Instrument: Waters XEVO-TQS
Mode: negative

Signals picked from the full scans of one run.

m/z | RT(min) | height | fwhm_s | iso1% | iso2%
140.503 | 1.33 | 9.8e6 | 8 | - | -
140.439 | 1.33 | 9.5e6 | 8 | - | -
140.567 | 1.33 | 8.1e6 | 12 | - | -
141.207 | 1.33 | 6.9e6 | 8 | - | -
141.271 | 1.33 | 5.1e6 | 12 | - | -
140.375 | 1.33 | 4.7e6 | 8 | - | -
92.627 | 1.33 | 3.1e6 | 8 | - | -
95.124 | 1.33 | 2.9e6 | 14 | - | -
174.682 | 1.33 | 2.4e6 | 12 | - | -
92.563 | 1.33 | 2.3e6 | 18 | - | -
92.691 | 1.33 | 2.3e6 | 12 | - | -
92.947 | 1.33 | 2.1e6 | 22 | - | -
140.311 | 1.33 | 1.6e6 | 16 | - | -
94.996 | 1.36 | 1.6e6 | 24 | - | -
92.819 | 1.43 | 1.7e6 | 14 | - | -
133.015 | 1.43 | 1.6e6 | 20 | - | -
216.349 | 1.46 | 4.7e6 | 12 | - | -
78.610 | 1.46 | 3.0e6 | 24 | - | -
254.944 | 1.50 | 1.5e6 | 51 | - | -
257.697 | 1.53 | 2.3e6 | 10 | - | -
146.392 | 1.53 | 1.9e6 | 8 | - | -
134.615 | 1.60 | 2.5e6 | 27 | - | -
168.409 | 1.60 | 2.4e6 | 10 | - | -
168.345 | 1.60 | 1.7e6 | 43 | - | -
144.664 | 1.60 | 1.6e6 | 18 | - | -
201.244 | 1.63 | 2.2e6 | 33 | - | -
171.674 | 1.63 | 2.2e6 | 14 | - | -
197.340 | 1.67 | 4.4e6 | 10 | - | -
144.920 | 1.67 | 2.1e6 | 18 | - | -
255.840 | 1.67 | 1.9e6 | 8 | - | -
146.712 | 1.70 | 1.5e6 | 16 | - | -
200.732 | 1.73 | 2.9e6 | 31 | - | -
162.649 | 1.73 | 2.9e6 | 10 | - | -
192.731 | 1.73 | 2.3e6 | 14 | - | -
193.179 | 1.73 | 1.6e6 | 24 | - | -
255.520 | 1.73 | 1.5e6 | 31 | - | -
164.697 | 1.77 | 2.1e6 | 24 | - | -
170.330 | 1.77 | 1.7e6 | 20 | - | -
162.265 | 1.77 | 1.6e6 | 18 | - | -
257.185 | 1.77 | 1.5e6 | 10 | - | -
201.180 | 1.80 | 2.7e6 | 31 | - | -
164.505 | 1.80 | 2.3e6 | 20 | - | -
170.842 | 1.84 | 1.7e6 | 20 | - | -
257.761 | 1.87 | 1.8e6 | 37 | - | -
132.503 | 1.90 | 2.6e6 | 22 | - | -
170.586 | 1.90 | 1.8e6 | 27 | - | -
170.522 | 1.94 | 2.1e6 | 31 | - | -
144.984 | 1.94 | 1.7e6 | 29 | - | -
201.820 | 1.94 | 1.5e6 | 33 | - | -
146.904 | 2.01 | 2.1e6 | 16 | - | -
195.932 | 2.04 | 2.7e6 | 16 | - | -
154.840 | 2.04 | 1.6e6 | 14 | - | -
78.866 | 2.07 | 3.5e6 | 8 | - | -
192.667 | 2.07 | 2.3e6 | 24 | - | -
162.585 | 2.07 | 2.2e6 | 16 | - | -
346.024 | 2.07 | 1.8e6 | 14 | - | -
345.832 | 2.07 | 1.6e6 | 10 | - | -
346.216 | 2.11 | 2.2e6 | 10 | - | -
345.960 | 2.11 | 2.0e6 | 8 | - | -
345.448 | 2.11 | 1.7e6 | 12 | - | -
171.802 | 2.14 | 1.7e6 | 63 | - | -
345.576 | 2.14 | 1.6e6 | 22 | - | -
169.370 | 2.18 | 2.1e6 | 22 | - | -
92.883 | 2.21 | 1.8e6 | 20 | - | -
195.996 | 2.24 | 2.9e6 | 8 | - | -
78.930 | 2.24 | 2.3e6 | 33 | - | -
162.265 | 2.24 | 1.9e6 | 18 | - | -
283.299 | 2.24 | 1.6e6 | 31 | - | -
172.826 | 2.24 | 1.5e6 | 16 | - | -
257.697 | 2.28 | 2.0e6 | 14 | - | -
216.285 | 2.28 | 1.8e6 | 33 | - | -
162.777 | 2.31 | 2.1e6 | 12 | - | -
257.313 | 2.31 | 2.0e6 | 10 | - | -
78.994 | 2.35 | 2.7e6 | 12 | - | -
168.858 | 2.35 | 2.4e6 | 8 | - | -
144.792 | 2.35 | 2.4e6 | 22 | - | -
218.910 | 2.41 | 2.0e6 | 10 | - | -
134.359 | 2.41 | 2.0e6 | 33 | - | -
161.049 | 2.41 | 1.8e6 | 33 | - | -
171.546 | 2.41 | 1.6e6 | 27 | - | -
202.012 | 2.41 | 1.6e6 | 24 | - | -
193.051 | 2.48 | 2.6e6 | 24 | - | -
92.563 | 2.48 | 1.8e6 | 14 | - | -
171.482 | 2.48 | 1.6e6 | 20 | - | -
257.249 | 2.51 | 2.1e6 | 24 | - | -
283.171 | 2.51 | 2.0e6 | 16 | - | -
162.201 | 2.51 | 1.8e6 | 20 | - | -
134.807 | 2.58 | 2.6e6 | 59 | - | -
134.743 | 2.58 | 2.3e6 | 24 | - | -
282.659 | 2.58 | 2.1e6 | 16 | - | -
169.434 | 2.62 | 2.4e6 | 33 | - | -
201.564 | 2.62 | 1.9e6 | 24 | - | -
134.231 | 2.62 | 1.6e6 | 22 | - | -
134.679 | 2.65 | 2.8e6 | 53 | - | -
199.196 | 2.65 | 2.2e6 | 22 | - | -
196.060 | 2.65 | 1.8e6 | 22 | - | -
201.116 | 2.68 | 3.0e6 | 18 | - | -
194.716 | 2.68 | 1.9e6 | 20 | - | -
78.354 | 2.68 | 1.5e6 | 43 | - | -
219.166 | 2.75 | 2.0e6 | 16 | - | -
